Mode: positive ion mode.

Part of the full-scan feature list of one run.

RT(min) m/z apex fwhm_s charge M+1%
13.60 165.990 2.0e1 8 - -
13.62 223.986 2.7e1 4 - -
13.63 115.971 2.7e1 23 - -
13.64 632.370 1.9e1 4 - -
13.65 284.903 1.7e1 6 - -
13.66 243.876 2.8e1 6 - -
13.66 145.960 1.9e1 4 - -
13.66 290.608 1.6e1 2 - -
13.67 616.375 3.2e1 8 - -
13.67 417.225 4.3e1 10 - -
13.69 335.119 1.6e1 5 - -
13.70 140.997 4.6e1 21 - -
13.70 418.250 3.8e1 5 - -
13.70 165.986 2.2e1 3 - -
13.70 145.957 1.9e1 4 - -
13.70 117.963 1.4e1 8 - -
13.70 138.980 1.4e1 4 - -
13.71 142.992 2.4e1 23 - -
13.72 143.959 5.6e1 5 - -
13.72 277.209 5.3e1 5 - -
13.72 599.381 2.4e1 7 - -
13.73 284.898 1.7e1 5 - -
13.73 607.215 6.6e1 4 - -
13.73 137.970 1.6e1 15 - -
13.74 615.367 4.1e1 6 - -
13.74 186.977 3.4e1 4 - -
13.74 156.992 1.8e1 7 - -
13.75 111.524 5.5e1 84 - -
13.75 482.301 4.3e1 4 - -
13.76 417.218 5.2e1 7 - -
13.76 158.965 2.7e1 3 - -
13.77 482.296 4.2e1 3 - -
13.77 546.355 3.8e1 6 - -
13.77 113.968 2.4e1 17 - -
13.78 747.371 4.8e1 6 - -
13.78 545.345 6.7e1 5 - -
13.79 781.303 2.2e1 3 - -
13.79 505.220 1.5e1 4 - -
13.82 141.987 4.8e1 5 - -
13.82 616.361 3.0e1 8 - -
13.83 417.219 5.8e1 11 - -
13.83 263.230 2.8e1 8 - -
13.84 182.962 4.2e1 5 - -
13.84 113.019 3.4e1 31 - -
13.85 112.522 3.6e1 39 - -
13.85 491.141 1.7e1 4 - -
13.86 141.000 3.6e1 4 - -
13.86 243.875 3.3e1 4 1 17
13.86 599.363 2.7e1 6 - -
13.86 158.964 2.7e1 5 - -
13.86 313.895 1.8e1 8 - -
13.92 140.995 3.5e1 4 - -
13.92 457.204 1.8e1 6 - -
13.94 158.967 2.3e1 5 - -
13.94 100.016 2.1e1 15 - -
13.94 115.970 3.7e1 22 - -
13.94 110.023 2.8e1 30 - -
13.94 418.247 2.0e1 4 - -
13.95 186.979 5.0e1 9 - -
13.96 184.987 6.9e1 5 1 12
13.96 145.957 3.0e1 8 - -
13.97 113.970 2.8e1 6 - -
13.99 601.386 7.0e1 5 - -
13.99 649.357 3.0e1 4 - -
13.99 137.972 1.7e1 5 - -
13.99 632.354 1.6e1 7 - -
14.00 184.984 8.1e1 22 - -
14.00 615.368 8.0e1 6 - -
14.00 550.351 2.9e1 4 - -
14.00 145.961 2.7e1 5 - -
14.00 154.967 2.2e1 5 - -
14.00 284.904 2.0e1 4 - -
14.00 181.119 2.0e1 5 - -
14.00 631.345 2.0e1 4 - -
14.00 429.233 1.8e1 5 - -
14.01 140.999 4.5e1 10 - -
14.02 531.352 1.5e1 8 - -
14.03 143.964 6.1e1 6 - -
14.04 113.020 3.4e1 39 - -
14.05 457.195 1.7e1 4 - -
14.06 143.959 4.7e1 3 - -
14.06 113.969 1.6e1 10 - -
14.07 485.084 1.4e1 6 - -
14.08 263.231 5.8e1 4 - -
14.08 355.272 3.6e1 4 - -
14.11 550.358 2.2e1 4 - -
14.13 452.364 2.8e1 6 - -
14.14 639.357 4.6e1 4 - -
14.14 101.077 2.8e1 6 - -
14.15 610.324 7.9e1 4 1 54
14.15 111.525 5.3e1 34 - -
14.15 137.135 2.3e1 4 - -
14.15 374.139 1.9e1 4 - -
14.15 179.146 1.9e1 4 - -
14.15 227.050 1.7e1 4 - -
14.16 332.135 6.5e1 5 - -
14.16 243.206 6.2e1 4 - -
14.16 223.166 3.8e1 4 - -
14.16 109.106 3.8e1 5 - -
14.16 435.053 3.2e1 5 - -
14.16 182.962 3.2e1 4 - -
14.16 165.128 3.2e1 2 - -
14.16 195.136 3.0e1 4 - -
14.16 123.122 2.8e1 5 - -
14.16 320.248 2.6e1 3 - -
14.16 281.083 2.3e1 4 - -
14.16 972.454 1.5e1 4 - -
14.16 602.403 3.2e1 4 - -
14.16 673.376 1.5e1 3 - -
14.17 671.335 1.6e1 6 - -
14.18 141.956 1.4e1 4 - -
14.19 111.522 4.7e1 4 - -
14.19 100.015 2.2e1 10 - -
14.19 284.902 1.8e1 5 - -
14.21 385.177 5.1e1 3 - -
14.21 498.277 4.1e1 4 - -
14.21 243.883 3.2e1 4 - -
14.21 272.081 2.0e1 4 - -
14.22 182.965 4.0e1 4 - -
14.22 186.974 3.4e1 4 - -
14.22 137.969 1.5e1 4 - -
14.22 384.176 8.0e1 7 - -
14.22 728.440 7.6e1 7 - -
14.22 335.246 5.7e1 4 - -
14.22 626.274 3.5e1 6 - -
14.22 140.998 3.3e1 6 - -
14.22 756.468 2.9e1 4 - -
14.22 223.985 2.8e1 10 - -
14.23 384.172 8.4e1 3 - -
14.23 625.284 5.3e1 7 - -
14.23 632.361 4.8e1 8 - -
14.23 693.405 4.6e1 3 1 57
14.23 1193.633 2.3e1 3 - -
14.23 1249.547 2.3e1 5 - -
14.24 467.240 4.6e1 4 - -
14.24 813.321 3.2e1 7 - -
14.24 665.355 2.8e1 3 - -
14.24 815.308 2.5e1 2 - -
14.24 385.669 2.0e1 2 - -
14.24 685.076 1.6e1 3 - -
14.25 110.026 2.0e1 3 - -
14.27 186.983 3.2e1 4 - -
14.27 625.779 2.9e1 6 - -
14.27 539.641 1.7e1 3 - -
14.27 290.599 5.6e1 4 - -
14.27 352.303 3.8e1 4 - -
14.29 383.242 8.4e1 6 - -
14.29 317.199 6.1e1 6 - -
14.29 245.219 5.3e1 5 - -
14.29 181.122 4.6e1 7 - -
14.29 895.402 3.6e1 4 - -
14.29 631.356 3.1e1 5 - -
14.29 141.961 2.6e1 7 - -
14.29 587.362 2.4e1 6 - -
14.29 688.364 2.1e1 6 - -
14.29 1009.406 1.9e1 5 - -
14.29 318.209 1.9e1 6 - -
14.29 144.983 1.9e1 2 - -
14.30 597.352 7.3e1 4 - -
14.30 654.373 3.5e1 5 - -
14.30 650.368 2.8e1 7 - -
14.30 299.185 2.8e1 11 - -
14.30 417.218 2.7e1 6 - -
14.30 563.351 2.5e1 5 - -
14.30 579.339 2.2e1 5 - -
14.30 527.201 2.1e1 4 - -
14.30 607.139 2.1e1 4 - -
14.30 347.226 1.9e1 6 - -
14.30 269.184 1.6e1 5 - -
14.31 598.357 7.0e1 7 - -
14.31 167.106 5.0e1 5 - -
14.31 182.964 2.9e1 6 - -
14.31 547.353 2.7e1 4 - -
14.31 536.481 1.4e1 4 - -
14.32 639.359 3.9e1 4 - -
14.32 141.985 3.2e1 9 - -
14.32 343.209 3.0e1 4 - -
14.32 645.371 2.7e1 3 - -
14.32 1077.267 2.1e1 6 - -
14.32 658.349 2.1e1 6 - -
14.32 504.188 1.4e1 4 - -
14.33 656.361 2.6e1 12 - -
14.33 292.101 1.9e1 3 - -
14.33 315.186 1.8e1 4 - -
14.33 536.147 6.0e1 5 - -
14.33 989.411 4.1e1 3 - -
14.33 141.000 4.0e1 5 - -
14.33 632.357 3.9e1 3 - -
14.33 145.959 2.2e1 6 - -
14.33 243.885 2.1e1 7 - -
14.34 501.188 2.5e1 6 - -
14.34 493.694 2.2e1 6 - -
14.34 521.197 2.0e1 6 - -
14.35 1019.377 7.2e1 12 - -
14.35 1024.365 5.9e1 10 1 71
14.35 1505.575 3.8e1 9 - -
14.35 780.261 3.7e1 9 - -
14.35 243.881 2.1e1 5 - -
14.35 808.702 1.7e1 2 - -
14.36 511.704 6.3e1 7 1 53
